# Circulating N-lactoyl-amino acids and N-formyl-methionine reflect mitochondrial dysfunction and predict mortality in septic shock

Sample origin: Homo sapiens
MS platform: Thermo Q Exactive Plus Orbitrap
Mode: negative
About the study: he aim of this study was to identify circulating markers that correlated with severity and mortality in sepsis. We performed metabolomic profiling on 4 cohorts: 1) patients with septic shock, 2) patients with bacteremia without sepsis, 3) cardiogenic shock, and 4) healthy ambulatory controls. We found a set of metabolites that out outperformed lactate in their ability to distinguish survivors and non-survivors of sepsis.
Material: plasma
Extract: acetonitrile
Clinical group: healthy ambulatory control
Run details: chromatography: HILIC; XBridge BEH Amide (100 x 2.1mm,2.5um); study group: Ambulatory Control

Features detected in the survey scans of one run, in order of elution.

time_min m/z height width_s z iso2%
1.45 183.103 7.5e5 6 - -
1.45 136.863 6.7e5 4 - -
1.45 185.155 5.1e5 7 - -
1.45 419.208 5.0e5 4 - -
1.45 87.045 5.0e5 13 - -
1.45 291.125 3.9e5 4 - -
1.45 225.070 2.8e5 5 - -
1.45 583.256 2.7e5 4 - -
1.45 130.066 2.6e5 6 - -
1.45 158.055 2.3e5 6 - -
1.45 431.317 2.1e5 8 - -
1.45 317.212 1.8e5 4 - -
1.45 180.957 1.8e5 6 - -
1.45 149.905 1.5e5 6 - -
1.45 206.960 1.5e5 7 - -
1.45 163.941 1.1e5 8 - -
1.45 136.040 1.1e5 15 - -
1.45 160.040 1.1e5 5 - -
1.45 579.225 9.6e4 5 - -
1.45 324.255 8.1e4 5 - -
1.45 313.181 6.0e4 5 - -
1.47 267.197 7.8e5 6 1 -
1.47 155.874 5.3e5 5 - -
1.47 892.607 3.9e5 6 1 29
1.47 157.872 2.6e5 5 - -
1.47 890.592 2.1e5 4 1 -
1.47 850.599 1.7e5 5 1 -
1.47 287.223 9.0e4 12 - -
1.47 219.139 7.7e4 5 - -
1.49 159.118 7.5e5 6 1 -
1.49 149.134 3.8e5 5 - -
1.49 847.560 2.8e5 7 1 -
1.49 852.613 2.7e5 5 1 -
1.49 181.992 1.6e5 7 - -
1.49 96.067 1.3e5 5 - -
1.49 278.950 9.3e4 6 - -
1.49 312.255 8.1e4 5 - -
1.51 838.561 8.2e5 6 1 -
1.51 868.607 7.6e5 7 1 18
1.51 209.118 7.2e5 6 1 -
1.51 93.035 6.7e5 6 - -
1.51 593.479 3.8e5 9 1 -
1.51 309.171 3.4e5 8 - -
1.51 595.495 3.4e5 9 1 -
1.51 220.147 3.0e5 6 - -
1.51 196.025 2.2e5 8 - -
1.51 162.020 1.5e5 6 - -
1.51 331.192 1.4e5 6 - -
1.51 222.158 1.3e5 8 - -
1.51 849.576 1.2e5 7 - -
1.51 826.598 1.0e5 7 - -
1.51 93.401 9.7e4 6 - -
1.51 821.544 9.0e4 7 - -
1.51 257.046 8.6e4 6 - -
1.51 279.197 6.9e4 5 - -
1.51 148.924 5.8e4 7 - -
1.53 774.544 8.1e5 7 1 23
1.53 772.529 6.1e5 6 1 -
1.53 85.005 5.1e5 16 - -
1.53 720.498 4.8e5 6 1 -
1.53 445.333 4.2e5 6 1 -
1.53 823.561 3.4e5 8 - -
1.53 192.981 2.5e5 8 - -
1.53 790.537 2.1e5 5 - -
1.53 173.072 2.0e5 11 - -
1.53 191.108 2.0e5 12 - -
1.53 222.992 1.5e5 8 - -
1.53 146.926 1.4e5 9 - -
1.53 825.579 1.3e5 8 - -
1.53 591.463 1.2e5 6 - -
1.53 573.453 1.1e5 8 - -
1.53 152.986 8.1e4 7 - -
1.53 237.077 7.4e4 7 - -
1.53 368.281 6.7e4 5 - -
1.53 140.035 6.5e4 8 - -
1.53 139.007 6.4e4 5 - -
1.53 207.103 5.5e4 13 - -
1.55 762.508 7.0e5 5 1 -
1.55 155.071 6.7e5 7 - -
1.55 180.103 4.0e5 6 - -
1.55 766.540 3.7e5 6 1 -
1.55 279.051 3.5e5 6 - -
1.55 738.509 3.3e5 5 - -
1.55 764.523 2.8e5 5 1 -
1.55 135.056 2.8e5 9 - -
1.55 385.169 2.4e5 11 1 -
1.55 284.223 2.2e5 5 - -
1.55 147.118 1.7e5 7 - -
1.55 171.012 1.6e5 7 - -
1.55 814.561 1.4e5 6 1 -
1.55 257.213 1.1e5 9 - -
1.55 227.165 9.0e4 9 - -
1.55 181.124 7.6e4 7 - -
1.55 197.049 6.1e4 8 - -
1.55 353.234 6.1e4 5 - -
1.55 443.317 5.2e4 5 - -
1.55 778.574 4.6e4 5 - -
1.57 799.561 6.3e5 8 1 -
1.57 429.301 3.9e5 6 - -
1.57 246.075 3.9e5 6 - -
